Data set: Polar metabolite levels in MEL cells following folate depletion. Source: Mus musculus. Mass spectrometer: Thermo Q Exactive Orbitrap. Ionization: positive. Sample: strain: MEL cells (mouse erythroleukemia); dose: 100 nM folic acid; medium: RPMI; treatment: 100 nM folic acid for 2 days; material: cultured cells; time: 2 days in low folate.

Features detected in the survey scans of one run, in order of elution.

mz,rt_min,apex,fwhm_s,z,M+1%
231.076,14.28,7.3e4,7,-,-
344.227,14.28,6.9e4,7,-,-
158.092,14.30,5.7e5,25,-,-
146.980,14.30,4.1e5,142,-,-
175.108,14.30,1.9e5,26,-,-
185.119,14.30,7.1e4,6,-,-
253.058,14.30,7.0e4,6,-,-
219.109,14.33,7.3e5,19,-,-
371.212,14.33,6.4e5,14,1,15
210.196,14.33,2.9e5,323,-,-
175.180,14.33,2.9e5,16,-,-
254.092,14.33,2.7e5,20,-,-
175.196,14.33,2.0e5,16,-,-
292.198,14.33,1.3e5,14,-,-
391.052,14.33,8.5e4,20,-,-
431.140,14.33,6.6e4,4,-,-
112.087,14.35,7.2e5,23,-,-
70.065,14.35,6.6e5,9,-,-
145.108,14.35,4.8e5,23,-,-
184.124,14.35,4.8e5,26,-,-
138.105,14.35,4.5e5,19,-,-
175.104,14.35,2.1e5,15,-,-
175.137,14.35,1.9e5,6,-,-
148.108,14.35,1.6e5,19,-,-
708.799,14.35,1.3e5,7,-,-
714.391,14.35,1.2e5,6,-,-
179.090,14.35,1.1e5,19,-,-
292.141,14.35,1.1e5,8,-,-
198.104,14.35,1.0e5,23,-,-
207.109,14.35,1.0e5,19,-,-
253.096,14.35,9.8e4,20,-,-
523.342,14.35,8.1e4,10,-,-
386.206,14.38,6.8e5,15,1,16
173.103,14.38,5.8e5,23,-,-
177.123,14.38,5.1e5,25,-,-
174.088,14.38,3.3e5,23,-,-
146.092,14.38,2.6e5,23,-,-
393.194,14.38,2.4e5,13,1,5
436.342,14.38,2.1e5,515,-,-
136.103,14.38,1.4e5,16,-,-
213.066,14.38,1.1e5,22,-,-
545.324,14.38,1.0e5,8,-,-
247.176,14.38,8.8e4,13,-,-
279.093,14.38,8.6e4,4,-,-
235.098,14.38,8.6e4,22,-,-
257.152,14.38,7.1e4,4,-,-
160.181,14.38,6.7e4,29,-,-
116.071,14.40,4.2e5,25,-,-
175.056,14.40,3.2e5,7,-,-
245.233,14.40,3.2e5,49,-,-
213.075,14.40,1.7e5,22,-,-
157.108,14.40,1.4e5,23,-,-
235.057,14.40,1.3e5,18,-,-
91.743,14.40,1.0e5,29,-,-
188.176,14.40,8.5e4,13,-,-
715.892,14.40,8.3e4,7,-,-
74.024,14.40,8.1e4,15,-,-
359.238,14.42,3.1e5,13,-,-
779.609,14.42,2.8e5,4,-,-
428.036,14.42,2.3e5,13,1,6
779.517,14.42,2.3e5,6,-,-
177.119,14.42,1.8e5,22,-,-
186.196,14.42,1.8e5,250,-,-
779.790,14.42,1.6e5,6,-,-
184.130,14.42,1.4e5,28,-,-
415.176,14.42,8.9e4,13,-,-
185.118,14.42,8.8e4,15,-,-
381.220,14.42,7.8e4,18,-,-
73.063,14.42,7.4e4,16,-,-
409.158,14.42,7.3e4,7,-,-
539.993,14.42,6.9e4,17,-,-
319.030,14.42,6.9e4,7,-,-
241.065,14.45,7.2e4,28,-,-
175.130,14.47,2.4e5,15,-,-
175.133,14.47,1.4e5,9,-,-
175.135,14.47,1.1e5,12,-,-
212.164,14.47,7.1e4,110,-,-
714.976,14.50,1.8e5,12,-,-
155.107,14.52,7.0e4,129,-,-
175.181,14.55,1.5e5,12,-,-
175.042,14.55,1.2e5,6,-,-
140.126,14.57,1.4e5,337,-,-
175.098,14.57,7.0e4,6,-,-
252.163,14.62,2.9e5,21,2,38
779.880,14.67,7.2e4,6,-,-
339.264,14.70,3.4e5,461,-,-
150.112,14.70,9.4e4,259,-,-
171.185,14.70,7.4e4,263,-,-
186.149,14.70,7.2e4,262,-,-
289.248,14.79,1.1e5,256,-,-
714.393,14.84,7.2e4,7,-,-
779.792,14.87,6.6e4,6,-,-
779.428,14.89,9.3e4,12,-,-
142.948,14.89,7.1e4,120,-,-
151.096,14.92,8.1e4,263,-,-
384.403,14.97,9.7e4,69,-,-
714.643,14.99,1.5e5,32,-,-
714.809,15.04,1.2e5,12,-,-
779.790,15.04,7.3e4,9,-,-
217.191,15.07,7.4e4,256,-,-
154.044,15.09,3.0e5,533,-,-
156.149,15.09,1.0e5,334,-,-
714.476,15.09,9.4e4,15,-,-
779.611,15.14,6.7e4,11,-,-
156.077,15.30,1.1e5,208,-,-
144.138,15.42,1.1e5,268,-,-
152.047,15.52,8.8e5,480,-,-
176.139,16.30,7.6e4,75,-,-
287.244,16.60,2.2e5,72,-,-
159.168,17.11,8.8e4,134,-,-
158.165,17.21,9.5e5,145,-,-
351.937,17.48,1.2e5,166,-,-
102.055,17.48,7.3e4,268,-,-
257.153,17.73,8.1e4,21,-,-
250.994,17.73,6.7e4,94,-,-
346.982,17.76,7.9e4,149,-,-
273.960,17.97,1.1e5,137,-,-
297.960,18.04,7.2e4,121,-,-
233.967,18.16,9.6e4,175,-,-
155.990,18.16,8.0e4,121,-,-
125.071,18.26,1.3e5,523,-,-
157.133,18.31,1.6e5,328,-,-
143.040,18.34,6.0e5,181,1,6
197.017,18.34,2.1e5,168,-,-
198.001,18.34,1.5e5,211,-,-
144.065,18.39,9.2e4,276,-,-
174.001,18.41,8.6e4,145,-,-
181.939,18.44,8.6e4,32,1,23
374.903,18.49,1.4e5,115,-,-
102.013,18.54,9.6e4,149,-,-
120.024,18.54,8.4e4,155,-,-
119.040,18.59,1.1e5,137,-,-
296.926,18.59,1.1e5,68,-,-
362.898,18.67,7.3e4,18,-,-
147.168,18.69,4.2e5,319,-,-
218.949,18.69,8.2e4,37,-,-
250.051,18.82,7.3e4,6,-,-
136.950,18.86,1.1e5,16,-,-
128.904,18.86,9.4e4,4,-,-
256.058,18.86,6.7e4,13,-,-
202.921,18.89,4.1e5,50,-,-
162.929,18.89,3.2e5,29,-,-
128.914,18.89,2.0e5,4,-,-
166.975,18.89,1.2e5,9,-,-
168.938,18.89,1.1e5,6,-,-
917.766,18.89,9.6e4,6,-,-
272.915,18.89,6.9e4,9,-,-
128.946,18.91,2.2e5,9,-,-
91.743,18.91,1.1e5,6,-,-
263.146,18.91,9.3e4,24,-,-
352.899,18.91,8.7e4,16,-,-
374.857,18.96,3.0e5,13,-,-
286.928,18.96,2.0e5,14,-,-
140.068,18.96,1.2e5,6,-,-
519.822,18.96,8.3e4,3,-,-
184.920,18.96,7.6e4,14,-,-
136.022,18.96,7.3e4,265,-,-
234.929,19.01,5.2e5,14,-,-
128.947,19.01,4.8e5,14,-,-
268.893,19.01,3.2e5,44,-,-
579.864,19.01,2.5e5,30,-,-
168.953,19.01,1.9e5,10,-,-
274.890,19.01,1.4e5,6,-,-
907.276,19.01,1.4e5,9,-,-
700.764,19.01,1.2e5,6,-,-
536.165,19.01,9.4e4,4,-,-
329.891,19.01,8.6e4,7,-,-
128.943,19.03,2.6e5,11,-,-
307.896,19.03,2.3e5,3,-,-
717.330,19.03,2.1e5,9,-,-
234.902,19.03,1.8e5,9,-,-
801.813,19.03,1.7e5,6,-,-
677.311,19.03,1.6e5,7,-,-
72.757,19.03,1.2e5,7,-,-
360.891,19.03,8.7e4,7,-,-
261.130,19.03,1.0e5,6,-,-
487.867,19.05,4.9e5,20,-,-
939.747,19.05,3.0e5,20,-,-
625.802,19.05,2.7e5,7,-,-
602.348,19.05,2.4e5,10,-,-
877.747,19.05,2.3e5,9,-,-
638.796,19.05,2.3e5,7,-,-
721.776,19.05,1.9e5,10,-,-
747.828,19.05,1.9e5,9,-,-
750.301,19.05,1.7e5,7,-,-
418.871,19.05,1.4e5,34,-,-
546.793,19.05,1.3e5,27,-,-
781.803,19.05,1.3e5,6,-,-
127.969,19.05,1.3e5,9,-,-
73.196,19.05,1.2e5,20,-,-
540.848,19.05,1.1e5,6,-,-
211.952,19.05,1.1e5,6,-,-
478.834,19.05,1.1e5,6,-,-
480.821,19.05,1.1e5,38,-,-
169.005,19.05,8.5e4,10,-,-
73.195,19.05,8.2e4,6,-,-
77.642,19.05,8.2e4,10,-,-
467.342,19.05,8.2e4,7,-,-
332.868,19.06,9.5e4,6,-,-
398.840,19.06,7.3e4,10,-,-
234.928,19.08,5.5e5,16,-,-
663.846,19.08,4.9e5,21,-,-
855.765,19.08,4.7e5,21,-,-
212.032,19.08,4.0e5,26,-,-
739.312,19.08,3.2e5,21,-,-
128.961,19.08,3.2e5,10,-,-
823.294,19.08,3.1e5,17,-,-
312.907,19.08,2.7e5,17,-,-
908.746,19.08,2.5e5,21,-,-
616.813,19.08,2.2e5,20,-,-
773.755,19.08,1.9e5,6,-,-
84.963,19.08,1.6e5,16,-,-
263.146,19.08,1.5e5,4,-,-
136.062,19.08,1.5e5,14,-,-
423.879,19.08,1.5e5,18,-,-
613.839,19.08,1.2e5,9,-,-
446.813,19.08,1.2e5,7,-,-
520.338,19.08,1.1e5,15,-,-
316.188,19.08,1.1e5,14,-,-
401.897,19.08,9.7e4,4,-,-
414.374,19.08,7.2e4,7,-,-
403.885,19.10,6.3e5,25,-,-
393.863,19.10,5.9e5,25,-,-
621.855,19.10,5.5e5,23,-,-
959.756,19.10,3.8e5,20,-,-
625.786,19.10,3.6e5,20,-,-
717.831,19.10,3.3e5,23,-,-
699.795,19.10,3.2e5,23,1,58
728.821,19.10,2.3e5,7,-,-
970.746,19.10,2.0e5,11,-,-
594.832,19.10,1.9e5,20,-,-
340.864,19.10,1.9e5,20,-,-
644.840,19.10,1.8e5,6,-,-
498.830,19.10,1.5e5,7,-,-
128.936,19.10,1.3e5,17,-,-
70.753,19.10,1.1e5,11,-,-
315.906,19.10,8.8e4,14,-,-
467.843,19.10,8.8e4,6,-,-
440.829,19.10,7.7e4,11,-,-
467.357,19.10,7.5e4,9,-,-
467.858,19.10,7.3e4,4,-,-
234.908,19.12,5.7e5,30,-,-
937.775,19.12,5.6e5,21,-,-
128.914,19.12,4.9e5,9,-,-
517.864,19.12,4.5e5,22,-,-
739.813,19.12,3.4e5,18,-,-
488.868,19.12,2.0e5,27,-,-
857.737,19.12,1.5e5,6,-,-
234.821,19.12,1.4e5,30,-,-
550.816,19.12,1.4e5,16,-,-
140.126,19.12,1.2e5,6,-,-
212.212,19.12,9.6e4,9,-,-
360.922,19.13,9.3e4,11,-,-
342.885,19.15,9.2e5,21,-,-
758.819,19.15,9.0e5,23,-,-
634.819,19.15,8.7e5,23,-,-
435.854,19.15,8.1e5,26,-,-
605.791,19.15,7.6e5,21,-,-
968.775,19.15,6.6e5,24,-,-
886.764,19.15,6.1e5,23,-,-
729.792,19.15,5.9e5,20,-,-
917.767,19.15,5.3e5,18,-,-
740.784,19.15,5.2e5,18,-,-
709.782,19.15,4.9e5,20,-,-
848.719,19.15,4.6e5,20,-,-
442.900,19.15,4.5e5,24,-,-
170.950,19.15,4.5e5,33,-,-
455.864,19.15,4.1e5,21,-,-
770.312,19.15,3.9e5,14,2,69
168.938,19.15,3.8e5,30,-,-
381.903,19.15,3.7e5,17,-,-
531.832,19.15,3.6e5,14,-,-
413.859,19.15,3.2e5,14,-,-
762.765,19.15,2.8e5,20,-,-
711.754,19.15,2.6e5,20,-,-
837.727,19.15,2.5e5,16,-,-
91.742,19.15,2.3e5,7,-,-
371.882,19.15,2.3e5,7,-,-
444.850,19.15,2.3e5,19,-,-
582.338,19.15,2.1e5,21,-,-
593.330,19.15,2.0e5,18,-,-
899.729,19.15,1.9e5,6,-,-
380.848,19.15,1.7e5,17,-,-
500.330,19.15,1.5e5,6,-,-
509.348,19.15,1.3e5,7,-,-
79.647,19.15,1.2e5,13,-,-
319.894,19.15,1.1e5,6,-,-
781.803,19.15,1.0e5,6,-,-
380.853,19.15,9.1e4,7,-,-
444.873,19.15,2.7e5,20,-,-
528.855,19.17,9.3e5,20,-,-
864.784,19.17,9.0e5,23,1,20
550.837,19.17,8.6e5,26,-,-
833.784,19.17,8.4e5,17,-,-
561.828,19.17,7.8e5,21,-,-
603.819,19.17,7.7e5,23,-,-
499.827,19.17,7.6e5,20,-,-
466.840,19.17,7.5e5,18,-,-
497.855,19.17,7.4e5,20,-,-
895.784,19.17,7.1e5,23,-,-
771.782,19.17,7.0e5,18,-,-
354.895,19.17,6.9e5,23,-,-
519.838,19.17,6.6e5,22,-,-
667.792,19.17,5.5e5,21,-,-
645.810,19.17,5.4e5,24,-,-
728.321,19.17,4.5e5,17,-,-
954.683,19.17,4.5e5,23,-,-
413.873,19.17,4.4e5,25,-,-
870.701,19.17,4.3e5,18,-,-
990.758,19.17,4.2e5,21,-,-
897.756,19.17,4.0e5,21,-,-
697.320,19.17,3.8e5,20,2,48
793.764,19.17,3.8e5,23,-,-
932.702,19.17,3.7e5,21,-,-
624.329,19.17,3.3e5,10,-,-
812.303,19.17,3.3e5,14,-,-
675.338,19.17,3.2e5,20,-,-
475.873,19.17,3.0e5,10,-,-
686.330,19.17,3.0e5,21,-,-
633.348,19.17,3.0e5,16,2,126
824.765,19.17,3.0e5,21,-,-
572.819,19.17,3.0e5,16,-,-
360.877,19.17,2.9e5,20,-,-
340.860,19.17,2.9e5,25,-,-
846.746,19.17,2.8e5,14,-,-
888.738,19.17,2.7e5,13,-,-
941.718,19.17,2.6e5,10,-,-
506.873,19.17,2.5e5,13,-,-
689.773,19.17,2.4e5,17,-,-
792.293,19.17,2.4e5,13,-,-
250.948,19.17,2.3e5,20,-,-
532.832,19.17,2.3e5,14,-,-
783.776,19.17,2.2e5,26,-,-
854.293,19.17,2.1e5,16,-,-
750.301,19.17,1.9e5,7,-,-
560.357,19.17,1.8e5,13,2,68
422.884,19.17,1.8e5,13,-,-
537.873,19.17,1.8e5,14,-,-
414.849,19.17,1.7e5,13,-,-
657.303,19.17,1.6e5,11,-,-
529.357,19.17,1.6e5,18,-,-
695.849,19.17,1.6e5,10,-,-
72.758,19.17,1.4e5,7,-,-
447.347,19.17,1.4e5,23,-,-
70.753,19.17,1.2e5,17,-,-
70.315,19.17,1.2e5,24,-,-
463.872,19.17,1.2e5,11,-,-
73.196,19.17,1.2e5,13,-,-
77.643,19.17,1.1e5,11,-,-
292.920,19.17,1.1e5,9,-,-
378.905,19.17,1.1e5,11,-,-
70.315,19.17,1.1e5,16,-,-
75.199,19.17,1.1e5,13,-,-
292.876,19.17,1.1e5,21,-,-
436.356,19.17,1.0e5,6,2,29
442.873,19.17,1.0e5,4,-,-
438.832,19.17,7.4e4,6,-,-
420.866,19.18,6.5e5,27,-,-
340.903,19.18,2.0e5,26,-,-
718.801,19.20,8.6e5,21,-,-
875.775,19.20,7.6e5,20,-,-
687.801,19.20,7.5e5,21,-,-
866.758,19.20,7.0e5,18,-,-
813.774,19.20,5.8e5,20,-,-
948.765,19.20,5.5e5,17,-,-
527.886,19.20,5.0e5,23,1,51
583.810,19.20,4.9e5,20,-,-
655.330,19.20,3.8e5,17,2,123
747.828,19.20,3.0e5,11,-,-
298.922,19.20,2.9e5,24,-,-
877.747,19.20,2.5e5,10,-,-
865.285,19.20,2.5e5,20,2,72
919.738,19.20,2.5e5,21,-,-
700.765,19.20,2.4e5,11,-,-
759.320,19.20,2.0e5,16,-,-
907.276,19.20,2.0e5,9,2,150
843.301,19.20,1.9e5,11,-,-
357.908,19.20,1.5e5,21,-,-
772.284,19.20,1.1e5,6,-,-
75.200,19.20,1.1e5,24,-,-
462.877,19.20,1.0e5,4,-,-
316.905,19.20,7.6e4,3,-,-
656.801,19.22,8.0e5,18,-,-
425.867,19.22,6.8e5,23,-,-
802.783,19.22,6.6e5,21,-,-
448.850,19.22,5.0e5,23,-,-
382.879,19.22,4.8e5,17,-,-
128.914,19.22,4.7e5,14,-,-
398.884,19.22,4.7e5,24,-,-
910.722,19.22,4.2e5,20,-,-
274.897,19.22,3.7e5,4,-,-
815.746,19.22,3.3e5,17,-,-
835.755,19.22,3.0e5,23,-,-
635.321,19.22,2.9e5,6,-,-
316.920,19.22,2.8e5,11,-,-
926.783,19.22,2.6e5,21,-,-
413.266,19.22,2.4e5,23,-,-
792.794,19.22,2.3e5,7,-,-
466.886,19.22,2.3e5,18,-,-
540.348,19.22,2.0e5,8,-,-
